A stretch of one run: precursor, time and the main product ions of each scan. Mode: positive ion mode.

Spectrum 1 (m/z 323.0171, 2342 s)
No.	Ion m/z	I [%]
1	175.0028	1
2	195.0446	1
3	223.0394	6
4	239.0343	1
5	251.0343	49
6	267.0293	2
7	295.0241	61
8	296.0275	1
9	305.0280	21
10	306.0302	1
11	323.0191	100

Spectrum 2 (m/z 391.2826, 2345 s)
No.	Ion m/z	I [%]
1	149.0234	76
2	167.0338	14
3	279.0300	8
4	279.1591	46
5	345.0113	6
6	346.9883	38
7	347.9724	63
8	349.9747	100
9	350.9587	50
10	364.9958	6
11	367.9856	56
12	368.9694	68
13	373.0452	6
14	373.0816	29
15	374.0273	8
16	382.8200	7
17	385.9964	10
18	386.9810	10

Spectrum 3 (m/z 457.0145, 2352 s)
No.	Ion m/z	I [%]
1	244.2020	9
2	323.0186	23
3	330.2746	8
4	341.0293	93
5	354.2392	13
6	359.0399	37
7	395.0086	95
8	411.1191	6
9	412.1038	6
10	413.0192	39
11	422.3018	18
12	436.3360	11
13	438.3422	100
14	438.9985	27
15	439.3257	15
16	439.3478	7
17	440.3122	55
18	457.0086	25

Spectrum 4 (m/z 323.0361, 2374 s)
No.	Ion m/z	I [%]
1	175.0025	2
2	223.0391	5
3	251.0340	52
4	267.0291	2
5	279.0290	1
6	295.0238	67
7	304.0241	100
8	305.0276	23

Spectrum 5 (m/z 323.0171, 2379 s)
No.	Ion m/z	I [%]
1	175.0025	2
2	223.0390	5
3	251.0340	47
4	267.0291	2
5	295.0238	63
6	304.0242	100
7	305.0277	21
8	323.0188	67

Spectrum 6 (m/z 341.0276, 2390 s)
No.	Ion m/z	I [%]
1	131.8247	1
2	259.7873	1
3	267.9615	5
4	277.7311	2
5	295.0230	1
6	295.9927	3
7	304.0130	2
8	323.0189	44
9	323.0361	9
10	323.9696	1
11	323.9790	2
12	324.0222	100
13	324.0866	37
14	324.8812	2
15	324.9865	16
16	325.9866	10
17	332.2618	5
18	332.7644	3

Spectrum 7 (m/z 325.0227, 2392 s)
No.	Ion m/z	I [%]
1	223.0394	2
2	224.0428	8
3	240.0378	2
4	251.0345	10
5	252.0377	75
6	268.0327	2
7	295.0243	6
8	296.0277	100
9	304.0244	1
10	306.0304	18
11	325.0246	74

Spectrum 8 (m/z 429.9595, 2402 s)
No.	Ion m/z	I [%]
1	208.9530	4
2	278.0449	5
3	279.0290	13
4	318.9222	9
5	319.9258	16
6	341.0181	100
7	342.0180	73
8	359.0285	33
9	360.0289	27
10	384.0732	4
11	385.0830	9
12	402.0847	6
13	411.0611	35
14	411.1160	3
15	411.9511	76
16	412.0645	18
17	412.1286	11
18	429.9619	55

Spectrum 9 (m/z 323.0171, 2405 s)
No.	Ion m/z	I [%]
1	175.0028	1
2	195.0444	1
3	223.0394	6
4	239.0344	1
5	251.0343	44
6	267.0293	2
7	295.0242	55
8	305.0281	18
9	323.0192	100

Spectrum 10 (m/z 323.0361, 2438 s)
No.	Ion m/z	I [%]
1	175.0024	2
2	223.0391	6
3	251.0341	48
4	267.0292	2
5	279.0292	1
6	295.0239	64
7	304.0242	100
8	305.0277	23

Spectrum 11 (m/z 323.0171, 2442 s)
No.	Ion m/z	I [%]
1	175.0025	2
2	223.0390	5
3	251.0340	46
4	267.0291	1
5	279.0291	1
6	295.0238	60
7	304.0242	100
8	305.0277	22
9	323.0187	82

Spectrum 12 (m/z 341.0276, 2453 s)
No.	Ion m/z	I [%]
1	246.9465	2
2	267.9617	8
3	268.8632	2
4	277.7314	6
5	295.0455	2
6	295.9934	5
7	297.0264	2
8	313.0529	2
9	323.0189	74
10	323.0746	3
11	323.1952	3
12	323.9684	4
13	324.0222	100
14	324.0866	94
15	324.8784	2
16	324.9864	58
17	325.9865	29
18	332.2591	6

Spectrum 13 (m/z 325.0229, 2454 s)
No.	Ion m/z	I [%]
1	223.0394	2
2	224.0427	8
3	240.0379	1
4	251.0344	10
5	252.0377	74
6	268.0326	2
7	279.0293	2
8	295.0242	6
9	296.0276	100
10	304.0247	2
11	306.0303	21
12	325.0245	73

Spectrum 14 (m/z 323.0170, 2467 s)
No.	Ion m/z	I [%]
1	175.0028	1
2	195.0444	1
3	223.0395	6
4	239.0344	1
5	251.0343	46
6	267.0293	1
7	295.0242	56
8	305.0281	20
9	323.0193	100

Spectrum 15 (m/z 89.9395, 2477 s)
No.	Ion m/z	I [%]
1	52.0567	9
2	52.9132	8
3	66.9769	10
4	69.9571	10
5	72.0443	16
6	77.9986	100
7	78.9991	16
8	82.9964	55
9	83.9969	9
10	87.0040	61
11	88.0044	12

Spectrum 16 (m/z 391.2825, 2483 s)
No.	Ion m/z	I [%]
1	149.0235	30
2	167.0340	7
3	279.1593	14
4	316.9782	6
5	345.0083	14
6	346.9882	42
7	347.0258	6
8	347.9726	46
9	349.9748	100
10	350.9589	52
11	363.0612	6
12	367.9858	59
13	368.9696	57
14	369.2990	6
15	373.0817	34
16	374.0302	12
17	385.9958	8
18	386.9804	9

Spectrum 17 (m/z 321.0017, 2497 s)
No.	Ion m/z	I [%]
1	208.9531	2
2	210.9504	2
3	221.0237	1
4	248.0345	2
5	249.0184	100
6	249.0565	1
7	276.0292	9
8	277.0132	68
9	277.0359	1
10	278.0165	4
11	292.0240	4
12	293.0083	10
13	293.1401	2
14	302.0085	74
15	303.0118	19
16	303.0401	47
17	304.0241	4
18	321.0030	18

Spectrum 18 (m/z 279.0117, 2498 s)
No.	Ion m/z	I [%]
1	94.0651	1
2	179.0492	39
3	185.9549	100
4	195.0441	38
5	198.0788	2
6	199.0868	3
7	200.0943	1
8	207.0441	40
9	223.0390	23
10	232.0387	1
11	235.0390	3
12	236.1728	1
13	250.0502	7
14	251.0339	75
15	261.9861	4
16	265.0619	1
17	269.0446	5
18	279.0129	4

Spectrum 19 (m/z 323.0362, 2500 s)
No.	Ion m/z	I [%]
1	175.0025	2
2	223.0391	6
3	251.0341	45
4	267.0290	1
5	295.0239	57
6	304.0242	100
7	305.0277	23

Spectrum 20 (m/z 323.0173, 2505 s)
No.	Ion m/z	I [%]
1	175.0027	2
2	223.0394	4
3	251.0343	39
4	267.0294	1
5	279.0291	1
6	295.0242	53
7	304.0245	100
8	305.0280	21
9	323.0192	71

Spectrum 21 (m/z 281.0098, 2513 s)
No.	Ion m/z	I [%]
1	108.0443	2
2	175.0028	3
3	180.0528	2
4	185.9549	5
5	186.9582	4
6	187.9529	100
7	196.0472	2
8	199.0867	4
9	200.0948	2
10	208.0474	3
11	211.0865	2
12	224.0421	2
13	248.9885	2
14	252.0374	6
15	252.0656	3
16	263.9843	6
17	265.0199	34
18	281.0109	5

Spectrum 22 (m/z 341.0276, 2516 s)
No.	Ion m/z	I [%]
1	120.0237	2
2	201.1024	2
3	267.9614	6
4	277.7308	6
5	295.9916	4
6	313.0542	2
7	313.0970	2
8	323.0190	60
9	323.0358	11
10	323.9682	3
11	324.0222	84
12	324.0866	100
13	324.2647	3
14	324.9865	19
15	325.9862	11
16	332.2606	8
17	332.7622	3
18	333.2506	3

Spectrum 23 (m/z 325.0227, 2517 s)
No.	Ion m/z	I [%]
1	223.0393	2
2	224.0427	9
3	240.0376	1
4	251.0344	10
5	252.0376	75
6	268.0326	2
7	279.0293	3
8	295.0242	6
9	296.0276	100
10	304.0247	2
11	306.0303	24
12	325.0245	76

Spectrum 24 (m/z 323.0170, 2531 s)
No.	Ion m/z	I [%]
1	175.0028	1
2	195.0443	1
3	223.0394	5
4	239.0343	1
5	251.0343	43
6	267.0294	1
7	295.0241	55
8	305.0280	20
9	323.0192	100

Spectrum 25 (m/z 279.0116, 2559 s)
No.	Ion m/z	I [%]
1	179.0494	39
2	185.9551	100
3	195.0443	35
4	198.0793	2
5	199.0868	3
6	200.0947	1
7	207.0443	41
8	223.0392	23
9	232.0396	2
10	235.0394	3
11	236.1729	1
12	250.0502	7
13	250.0641	2
14	251.0341	73
15	251.0723	1
16	261.9863	5
17	269.0443	4
18	279.0133	3

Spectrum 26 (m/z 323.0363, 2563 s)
No.	Ion m/z	I [%]
1	175.0025	2
2	223.0392	4
3	251.0341	38
4	267.0290	1
5	295.0240	47
6	304.0243	100
7	305.0278	21

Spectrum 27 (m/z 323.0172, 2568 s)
No.	Ion m/z	I [%]
1	175.0025	2
2	223.0393	4
3	251.0342	35
4	267.0292	1
5	295.0240	46
6	304.0244	100
7	305.0278	20
8	323.0190	74

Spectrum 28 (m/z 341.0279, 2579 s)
No.	Ion m/z	I [%]
1	210.1487	3
2	211.1524	3
3	227.1760	2
4	267.9612	4
5	277.2292	4
6	277.7310	12
7	295.9926	2
8	297.0399	4
9	323.0193	27
10	323.0378	7
11	323.9712	4
12	324.0223	71
13	324.0867	100
14	324.2659	4
15	324.9866	12
16	325.9866	9
17	332.2614	9
18	332.7647	3

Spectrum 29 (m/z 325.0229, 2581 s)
No.	Ion m/z	I [%]
1	223.0395	2
2	224.0428	9
3	240.0376	1
4	251.0345	10
5	252.0378	74
6	268.0327	2
7	279.0294	4
8	295.0244	6
9	296.0277	100
10	304.0247	2
11	306.0304	27
12	325.0247	74

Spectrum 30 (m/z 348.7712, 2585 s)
No.	Ion m/z	I [%]
1	210.1491	3
2	227.1757	2
3	239.9420	3
4	241.9399	3
5	267.8667	3
6	267.9370	10
7	269.9348	10
8	276.7281	20
9	277.2297	5
10	285.2412	4
11	303.0403	14
12	304.0245	2
13	321.0511	47
14	331.0716	9
15	331.2543	3
16	340.2596	100
17	340.7613	36
18	343.3069	2

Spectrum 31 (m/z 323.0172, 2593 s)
No.	Ion m/z	I [%]
1	175.0028	1
2	195.0444	1
3	223.0395	6
4	239.0343	1
5	251.0344	48
6	252.0377	1
7	267.0295	2
8	279.0296	1
9	295.0243	60
10	296.0275	1
11	305.0281	31
12	306.0301	1
13	323.0193	100

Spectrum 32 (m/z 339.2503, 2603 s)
No.	Ion m/z	I [%]
1	190.9977	2
2	209.1651	2
3	210.1492	18
4	211.1525	5
5	225.1602	3
6	226.1441	4
7	226.1680	6
8	227.1757	7
9	228.1597	3
10	266.7151	5
11	275.7203	100
12	276.2220	4
13	295.0240	5
14	321.0034	21
15	324.2649	5
16	330.2467	79
17	330.7344	2
18	330.7509	4

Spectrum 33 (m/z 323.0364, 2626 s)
No.	Ion m/z	I [%]
1	175.0026	2
2	223.0393	4
3	251.0341	31
4	279.0291	1
5	295.0240	39
6	304.0243	100
7	305.0278	20

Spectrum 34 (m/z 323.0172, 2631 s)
No.	Ion m/z	I [%]
1	175.0026	2
2	223.0391	4
3	251.0341	30
4	295.0239	39
5	304.0242	100
6	305.0277	21
7	323.0188	43

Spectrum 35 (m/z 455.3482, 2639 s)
No.	Ion m/z	I [%]
1	209.1654	26
2	210.1494	8
3	210.1686	25
4	211.1526	7
5	226.1919	9
6	227.1953	8
7	228.1599	2
8	229.1632	2
9	309.2740	1
10	326.2812	2
11	327.2846	5
12	336.2290	10
13	337.2323	27
14	344.3109	2
15	418.3268	9
16	436.3372	100
17	437.3401	12
18	455.3504	89

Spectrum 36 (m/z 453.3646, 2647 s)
No.	Ion m/z	I [%]
1	182.1544	1
2	209.1655	18
3	210.1495	7
4	226.1920	11
5	228.1600	1
6	326.2812	2
7	335.2453	2
8	336.2290	22
9	337.2327	1
10	343.3078	3
11	417.3240	5
12	435.3343	100
13	436.3376	20

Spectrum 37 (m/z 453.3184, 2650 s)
No.	Ion m/z	I [%]
1	209.1654	15
2	210.1494	5
3	226.1919	8
4	228.1599	1
5	326.2810	2
6	335.2450	2
7	336.2289	17
8	343.3075	2
9	417.3237	4
10	435.3340	100
11	436.3376	7

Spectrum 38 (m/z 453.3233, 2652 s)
No.	Ion m/z	I [%]
1	209.1654	16
2	210.1494	5
3	226.1919	8
4	228.1600	1
5	326.2810	2
6	335.2451	2
7	336.2289	18
8	343.3076	2
9	417.3237	4
10	435.3340	100
11	436.3376	8

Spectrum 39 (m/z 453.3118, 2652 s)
No.	Ion m/z	I [%]
1	209.1653	15
2	210.1493	5
3	226.1918	8
4	228.1598	1
5	326.2809	2
6	335.2449	1
7	336.2287	16
8	343.3073	2
9	417.3234	4
10	435.3337	100
11	436.3375	5

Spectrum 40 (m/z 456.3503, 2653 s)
No.	Ion m/z	I [%]
1	209.1653	18
2	210.1491	3
3	210.1685	22
4	211.1524	6
5	211.1718	10
6	212.1554	2
7	226.1917	6
8	227.1951	7
9	228.1986	3
10	328.2873	2
11	336.2285	3
12	337.2321	11
13	338.2348	19
14	419.3295	8
15	435.3339	5
16	437.3397	100
17	438.3427	11
18	456.3527	9

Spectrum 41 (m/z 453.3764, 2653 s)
No.	Ion m/z	I [%]
1	209.1652	13
2	210.1492	4
3	226.1917	6
4	326.2807	2
5	335.2448	1
6	336.2286	13
7	343.3073	2
8	417.3232	3
9	435.3336	100

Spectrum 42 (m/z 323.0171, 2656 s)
No.	Ion m/z	I [%]
1	175.0029	1
2	223.0395	5
3	239.0345	1
4	251.0344	47
5	267.0295	2
6	295.0242	61
7	305.0282	22
8	323.0193	100

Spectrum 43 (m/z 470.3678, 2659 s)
No.	Ion m/z	I [%]
1	120.0237	36
2	209.1655	10
3	210.1681	8
4	227.1467	11
5	244.1732	7
6	249.1847	7
7	318.2242	6
8	336.2014	8
9	344.3113	8
10	354.2107	21
11	355.2421	10
12	388.6544	7
13	424.0489	7
14	426.0334	30
15	452.0266	9
16	452.0741	9
17	452.0921	11
18	452.3318	100

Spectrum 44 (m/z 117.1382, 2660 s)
No.	Ion m/z	I [%]
1	58.0695	1
2	58.9147	1
3	58.9399	1
4	61.9079	1
5	68.0555	1
6	74.0769	1
7	83.0048	1
8	83.9085	1
9	100.1120	9
10	101.1154	100

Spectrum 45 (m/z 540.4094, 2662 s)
No.	Ion m/z	I [%]
1	188.0069	6
2	201.1024	100
3	213.8393	5
4	336.2119	7
5	413.0743	7
6	431.0876	52
7	432.0715	19
8	438.4699	5
9	449.3130	11
10	454.3177	11
11	484.3274	8
12	485.3336	22
13	496.1213	14
14	505.1034	67
15	522.1292	46
16	522.3276	19
17	522.9761	14
18	523.1130	47

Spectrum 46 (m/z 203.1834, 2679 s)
No.	Ion m/z	I [%]
1	55.9731	2
2	56.9580	2
3	58.0646	4
4	63.8913	2
5	67.0897	2
6	101.0548	100
7	101.1155	21
8	107.0538	2
9	108.0444	13
10	109.0479	17
11	110.0488	7
12	110.0508	6
13	113.8662	2
14	113.9641	2
15	120.0236	7
16	169.9685	2
17	186.0838	2
18	186.0916	4

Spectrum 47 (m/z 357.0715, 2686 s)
No.	Ion m/z	I [%]
1	101.0549	50
2	227.1755	9
3	268.9957	23
4	284.2100	11
5	287.0064	15
6	290.7075	8
7	291.2088	9
8	314.1379	10
9	325.0244	20
10	338.7357	16
11	339.0403	15
12	339.2372	20
13	340.0455	25
14	347.2495	52
15	347.7397	100
16	347.7588	18
17	348.2428	99
18	348.7440	14

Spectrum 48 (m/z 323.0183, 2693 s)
No.	Ion m/z	I [%]
1	175.0024	2
2	223.0391	3
3	251.0340	20
4	295.0238	26
5	304.0240	100
6	305.0276	16
7	323.0187	52

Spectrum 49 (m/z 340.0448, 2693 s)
No.	Ion m/z	I [%]
1	190.9977	4
2	209.1651	4
3	210.1491	12
4	227.1756	6
5	266.7149	5
6	275.7203	25
7	276.2219	9
8	276.7280	31
9	280.6940	2
10	295.0239	9
11	318.2467	3
12	321.0032	36
13	322.0067	8
14	322.0349	46
15	322.0712	3
16	330.2466	100
17	330.7481	44
18	331.2539	19

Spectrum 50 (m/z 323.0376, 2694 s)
No.	Ion m/z	I [%]
1	175.0023	2
2	223.0391	3
3	251.0340	27
4	295.0238	34
5	304.0241	100
6	305.0276	22

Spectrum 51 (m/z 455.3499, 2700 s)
No.	Ion m/z	I [%]
1	182.1540	1
2	209.1650	26
3	210.1490	7
4	210.1682	25
5	211.1522	7
6	226.1914	9
7	227.1949	9
8	228.1594	2
9	229.1628	2
10	326.2803	2
11	327.2839	5
12	336.2283	10
13	337.2316	26
14	344.3103	2
15	418.3259	10
16	436.3363	100
17	437.3393	13
18	455.3494	88

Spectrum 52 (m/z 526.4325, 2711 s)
No.	Ion m/z	I [%]
1	139.1640	2
2	154.9572	3
3	208.1754	2
4	247.2392	2
5	334.7291	4
6	342.1157	3
7	375.7668	30
8	376.2681	10
9	430.0010	3
10	434.7790	3
11	453.3441	100
12	476.3181	13
13	476.8164	7
14	481.9773	3
15	501.3279	2
16	508.2345	2
17	509.0850	3
18	516.7728	3

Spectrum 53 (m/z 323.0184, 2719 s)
No.	Ion m/z	I [%]
1	175.0025	1
2	195.0442	1
3	223.0391	5
4	239.0341	1
5	251.0340	42
6	267.0290	1
7	279.0289	1
8	295.0237	52
9	305.0276	39
10	306.0298	1
11	323.0187	100

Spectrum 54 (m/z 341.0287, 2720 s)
No.	Ion m/z	I [%]
1	209.1648	6
2	210.1491	26
3	211.1525	3
4	227.1756	17
5	228.1594	7
6	276.7280	100
7	277.2297	31
8	277.7308	6
9	296.0274	3
10	322.0064	12
11	322.0349	16
12	322.0712	3
13	323.0195	17
14	323.0379	8
15	324.9867	23
16	331.2534	59
17	331.7554	34
18	332.2580	5

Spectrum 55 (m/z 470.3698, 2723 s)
No.	Ion m/z	I [%]
1	209.1648	3
2	337.2119	3
3	338.2154	2
4	343.3074	3
5	354.2388	4
6	355.2423	10
7	398.0378	4
8	424.0456	5
9	426.0327	18
10	427.0345	3
11	434.1229	2
12	434.3206	5
13	452.0296	7
14	452.0763	14
15	452.1347	3
16	452.3319	100
17	452.8442	2
18	453.3429	9

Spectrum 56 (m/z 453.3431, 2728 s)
No.	Ion m/z	I [%]
1	182.1553	1
2	209.1664	22
3	210.1504	7
4	210.1697	1
5	226.1930	12
6	228.1610	2
7	326.2827	2
8	335.2468	2
9	336.2305	22
10	337.2340	2
11	343.3092	3
12	417.3257	5
13	435.3362	100
14	436.3394	29
15	453.3466	38

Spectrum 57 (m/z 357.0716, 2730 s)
No.	Ion m/z	I [%]
1	190.0352	4
2	203.2497	4
3	209.1886	4
4	250.1544	6
5	268.9974	5
6	269.9947	6
7	288.0062	6
8	316.2595	4
9	323.0384	11
10	326.0263	8
11	334.8100	7
12	339.7428	5
13	339.9666	4
14	340.0171	4
15	340.0454	19
16	340.0824	9
17	340.2595	6
18	341.0487	100

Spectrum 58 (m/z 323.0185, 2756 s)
No.	Ion m/z	I [%]
1	175.0024	2
2	223.0390	2
3	251.0340	21
4	295.0238	27
5	304.0240	100
6	305.0275	19
7	323.0186	38

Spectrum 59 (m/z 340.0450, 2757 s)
No.	Ion m/z	I [%]
1	190.9977	3
2	209.1646	2
3	210.1491	7
4	227.1757	5
5	228.1595	2
6	267.0288	2
7	276.7279	36
8	295.0239	6
9	296.0271	1
10	321.0032	30
11	322.0064	8
12	322.0349	100
13	322.0732	2
14	324.1574	1
15	331.2541	21
16	340.0452	2

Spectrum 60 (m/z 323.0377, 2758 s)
No.	Ion m/z	I [%]
1	175.0022	1
2	223.0390	2
3	251.0340	22
4	295.0238	28
5	304.0241	100
6	305.0276	18

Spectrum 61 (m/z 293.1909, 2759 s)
No.	Ion m/z	I [%]
1	123.1169	4
2	145.0497	2
3	162.0762	1
4	193.1386	100
5	202.1076	15
6	206.1465	3
7	234.1778	4
8	238.9132	2
9	243.1467	5
10	264.9800	1
11	266.0448	2
12	284.1854	1

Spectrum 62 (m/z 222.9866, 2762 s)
No.	Ion m/z	I [%]
1	58.0645	9
2	70.9872	4
3	74.0306	4
4	120.0237	25
5	139.0543	49
6	148.0887	10
7	149.1355	4
8	163.1114	4
9	163.1922	3
10	167.0497	8
11	174.9742	3
12	180.1498	4
13	183.1144	4
14	195.0442	100
15	204.9503	9
16	206.1645	4
17	207.0326	70
18	209.0116	14

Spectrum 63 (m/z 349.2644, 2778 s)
No.	Ion m/z	I [%]
1	210.1491	2
2	227.1755	2
3	228.1595	1
4	239.9418	1
5	241.9396	1
6	267.8667	2
7	267.9368	5
8	269.9346	5
9	276.7279	16
10	285.2412	2
11	303.0401	5
12	321.0508	18
13	331.0715	3
14	331.2540	2
15	337.2124	2
16	340.2595	100
17	343.3067	3

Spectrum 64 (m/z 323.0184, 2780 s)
No.	Ion m/z	I [%]
1	175.0025	1
2	195.0441	1
3	223.0391	5
4	239.0341	1
5	251.0340	39
6	267.0289	1
7	279.0290	1
8	295.0238	51
9	305.0276	34
10	323.0188	100

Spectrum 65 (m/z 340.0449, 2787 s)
No.	Ion m/z	I [%]
1	209.1651	7
2	210.1491	30
3	211.1523	4
4	227.1756	20
5	228.1597	6
6	228.1789	2
7	267.7231	3
8	276.7279	100
9	277.2296	32
10	277.7311	6
11	322.0067	6
12	322.0351	8
13	323.0196	7
14	323.0381	4
15	324.9865	17
16	331.2542	40
17	331.7558	18
18	332.2577	2

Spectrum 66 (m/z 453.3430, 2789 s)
No.	Ion m/z	I [%]
1	182.1552	1
2	209.1664	23
3	210.1504	8
4	210.1696	1
5	226.1930	13
6	227.1964	1
7	228.1610	2
8	326.2826	3
9	335.2467	2
10	336.2305	24
11	337.2340	3
12	343.3092	3
13	417.3258	5
14	435.3362	100
15	436.3394	31
16	453.3466	46

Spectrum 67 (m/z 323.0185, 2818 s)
No.	Ion m/z	I [%]
1	175.0023	2
2	223.0391	2
3	251.0340	18
4	295.0238	23
5	304.0240	100
6	305.0275	20
7	323.0186	30

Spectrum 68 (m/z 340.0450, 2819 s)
No.	Ion m/z	I [%]
1	190.9976	3
2	209.1648	4
3	210.1490	16
4	227.1757	11
5	228.1594	3
6	267.0292	2
7	267.7227	2
8	275.7199	2
9	276.7279	63
10	295.0238	7
11	296.0280	1
12	321.0032	31
13	322.0062	7
14	322.0348	100
15	322.0721	2
16	322.2491	1
17	331.2541	29
18	340.0453	2

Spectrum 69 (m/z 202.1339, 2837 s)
No.	Ion m/z	I [%]
1	58.0646	5
2	80.0494	2
3	82.9545	2
4	84.0807	2
5	91.9829	1
6	94.0653	3
7	108.0444	100
8	109.0479	10
9	110.0873	2
10	120.0238	2
11	126.0904	2
12	144.0807	3
13	145.0497	35
14	146.0840	23
15	161.1074	41
16	173.0346	2
17	184.0757	9
18	202.1340	36

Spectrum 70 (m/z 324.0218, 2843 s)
No.	Ion m/z	I [%]
1	175.0025	2
2	223.0391	9
3	239.0340	1
4	251.0340	79
5	267.0290	2
6	279.0290	1
7	295.0238	100
8	305.0276	93
9	324.0220	91

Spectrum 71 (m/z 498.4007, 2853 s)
No.	Ion m/z	I [%]
1	224.0303	4
2	235.8204	4
3	296.9818	5
4	335.8095	4
5	368.0780	12
6	401.6786	5
7	416.0031	4
8	438.0399	4
9	452.0305	10
10	452.9925	15
11	453.0304	8
12	453.3467	12
13	470.0424	45
14	470.3741	6
15	480.0785	100
16	480.3553	5
17	480.9843	7
18	481.1051	12

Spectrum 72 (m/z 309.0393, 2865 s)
No.	Ion m/z	I [%]
1	120.0236	2
2	181.0645	2
3	209.0599	7
4	210.1494	5
5	237.0172	3
6	237.0548	88
7	238.0578	5
8	253.0497	2
9	253.1237	2
10	265.0135	3
11	265.0484	2
12	265.7389	2
13	281.0445	87
14	282.0483	6
15	291.9899	2
16	293.8389	2
17	300.2326	2
18	309.0396	100

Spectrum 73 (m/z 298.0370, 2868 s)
No.	Ion m/z	I [%]
1	105.0335	9
2	159.0680	2
3	175.0027	100
4	175.0865	6
5	176.0060	12
6	176.0947	2
7	216.1133	3
8	239.9845	1
9	253.0497	9
10	254.0534	2
11	257.0110	2
12	279.0290	35
13	280.0323	8
14	298.0373	11

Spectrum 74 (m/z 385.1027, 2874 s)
No.	Ion m/z	I [%]
1	123.1169	2
2	184.1697	2
3	193.1388	5
4	202.1075	3
5	234.1778	23
6	284.1857	3
7	302.1961	6
8	314.7121	14
9	315.2140	3
10	334.7278	100
11	335.2294	37
12	354.2458	3
13	356.7420	3
14	366.0613	2
15	366.8637	5
16	367.0656	2
17	367.0929	9
18	368.0767	33

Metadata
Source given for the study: environmental samples
Mass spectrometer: LTQ Orbitrap Velos Pro
Preparation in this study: Filtered stream water, nano-HPLC on in-house C18 column (ACN/water/formic acid gradient), LTQ Orbitrap Velos Pro, positive ESI, data-dependent top 5 CID MS2.
Material: stream water
Setting: Laurel stream
Time: day 21
Treatment: DBNPA biocide
Health: hydraulic fracturing impacted
Microcosm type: biotic
Title: The impacts of the biocide 2-2-dibromo-3-nitrilopropionamide on microbial community structure and degradation potential in streams impacted by hydraulic fracturing activity
Keywords: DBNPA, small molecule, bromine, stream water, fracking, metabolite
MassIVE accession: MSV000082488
